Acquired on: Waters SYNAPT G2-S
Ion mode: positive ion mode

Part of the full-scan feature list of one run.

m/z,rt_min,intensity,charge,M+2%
163.111,2.63,6.9e2,-,-
218.101,2.63,6.7e2,-,-
173.164,2.63,6.2e2,-,-
836.225,2.63,5.9e2,-,-
161.107,2.63,5.7e2,-,-
310.210,2.63,5.6e2,-,-
240.101,2.63,5.5e2,-,-
179.117,2.64,2.0e3,-,-
145.028,2.64,7.1e2,-,-
355.041,2.64,6.6e2,-,-
170.117,2.64,6.3e2,-,-
254.102,2.64,5.7e2,-,-
168.079,2.64,5.3e2,-,-
181.097,2.64,5.1e2,-,-
149.107,2.66,2.9e3,1,-
177.102,2.66,2.5e3,1,-
761.216,2.66,1.7e3,1,-
244.153,2.66,8.0e2,-,-
192.101,2.68,2.8e3,-,-
251.138,2.68,2.6e3,-,-
186.112,2.68,2.1e3,-,-
191.117,2.68,1.7e3,-,-
234.148,2.68,1.5e3,-,-
172.096,2.68,1.4e3,-,-
179.069,2.68,9.7e2,-,-
261.122,2.68,7.6e2,-,-
127.086,2.68,7.5e2,-,-
233.127,2.68,7.1e2,-,-
182.048,2.68,6.4e2,-,-
176.106,2.68,5.3e2,-,-
217.096,2.68,5.2e2,-,-
148.112,2.70,1.8e3,-,-
219.112,2.70,1.6e3,-,-
309.144,2.70,8.9e2,-,-
120.080,2.70,8.1e2,-,-
238.142,2.70,7.7e2,-,-
165.057,2.70,6.6e2,-,-
121.101,2.70,5.8e2,-,-
164.106,2.70,5.4e2,-,-
492.163,2.72,2.8e3,-,-
